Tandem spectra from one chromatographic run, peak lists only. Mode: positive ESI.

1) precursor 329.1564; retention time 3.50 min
mz = [247.0758,237.0899,219.0806,209.0958,253.0884,263.0690,191.0855,265.0881,211.0747,248.0797,107.0494,235.0754,293.0831,277.0827,238.0977,144.0563,267.1021,123.0450]
intensity = [100,47,42,30,30,24,22,21,20,20,15,14,13,13,11,10,10,10]

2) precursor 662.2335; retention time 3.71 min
mz = [295.0975,296.1004,267.1028,313.1088,249.0924,268.1053]
intensity = [100,22,22,10,4,3]

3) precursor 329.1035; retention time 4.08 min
mz = [269.0815,270.0862,95.0872,123.0806,153.0542,107.0858,131.0850,145.1010,147.0774,93.0720,137.0592,119.0839,105.0687,256.1029,135.1196,197.0969,129.0696,201.1278]
intensity = [100,22,15,15,11,9,8,8,8,7,7,7,6,6,6,6,6,6]

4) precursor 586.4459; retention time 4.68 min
mz = [586.4459,526.4255,508.4133,509.4133,142.1224,181.0824,137.0604,123.0414,351.1756,527.4313,270.2205,244.2401,295.1525,286.2492,303.1391,439.3515,255.1238,267.1176]
intensity = [100,19,19,15,13,10,10,9,9,9,9,8,8,7,7,6,5,5]

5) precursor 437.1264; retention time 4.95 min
mz = [377.1047,331.0992,378.1093,303.1037,437.1258,305.1189,333.1133,349.1079,279.1066,332.1052,359.0959,379.1096,362.0796,420.2564,304.1054]
intensity = [100,28,24,20,19,10,9,8,6,6,5,5,4,3,3]

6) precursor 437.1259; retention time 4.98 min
mz = [377.1034,331.0996,303.1023,378.1083,437.1258,304.1054,349.1099,279.1030,420.2502,332.0994,360.0925,305.1199,333.1189,359.0889,291.0717,251.1251,272.2010,277.0854]
intensity = [100,32,27,21,21,8,7,7,7,7,6,6,5,4,3,3,3,3]

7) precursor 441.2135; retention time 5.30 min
mz = [184.0742,104.1074,123.0425,237.1055,135.1179,125.0004,137.0982,251.1281,97.0647,211.0945,197.0799,145.1037,109.1008,267.1208,439.3142,175.1149,441.2137,121.1051]
intensity = [100,25,23,14,13,11,10,10,9,9,9,9,8,8,8,8,7,7]

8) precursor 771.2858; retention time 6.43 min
mz = [421.1322,379.1218,361.1104,422.1347,351.1616,362.1143,380.1253,423.1397,771.2766]
intensity = [100,31,26,24,9,7,6,4,3]

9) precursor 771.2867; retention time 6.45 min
mz = [421.1323,361.1109,379.1216,422.1357,380.1253,351.1645,362.1133,423.1371,771.2848]
intensity = [100,38,36,24,12,11,8,5,3]

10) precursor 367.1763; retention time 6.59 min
mz = [365.2715,282.2817,347.2599,123.0808,237.1136,123.0428,348.2632,209.0828,151.1124,107.0857,175.0284,365.1591,193.0853,109.1038,283.2841,365.1946,367.1770,165.0912]
intensity = [100,64,14,12,12,11,10,9,8,8,7,7,6,6,6,6,5,5]

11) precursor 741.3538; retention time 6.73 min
mz = [741.3534,123.0427,421.2268,367.1756,181.0827,255.1264,197.0819,738.4726,133.0861,341.1487,267.1203,251.1275,237.1079,295.1512,397.1824,427.2450,283.1218,97.0674]
intensity = [100,5,4,4,4,3,3,3,3,3,3,3,3,3,3,3,2,2]

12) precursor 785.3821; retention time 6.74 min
mz = [785.3810,421.1306,379.1245,422.1314,195.1021,311.1434,421.2367,223.0970,369.1947,685.4573,255.1240,197.0827,397.1887,783.4092,249.1081,291.2354,261.1512,207.0992]
intensity = [100,9,4,4,3,3,3,3,3,2,2,2,2,2,2,2,2,2]

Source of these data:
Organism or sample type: Ceratotherium simum simum
Mass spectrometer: maXis
Preparation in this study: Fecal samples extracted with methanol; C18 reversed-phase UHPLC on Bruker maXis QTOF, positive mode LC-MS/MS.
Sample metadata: material: feces; method: C18 UHPLC, Bruker maXis QTOF, positive mode; extract: methanol
Study: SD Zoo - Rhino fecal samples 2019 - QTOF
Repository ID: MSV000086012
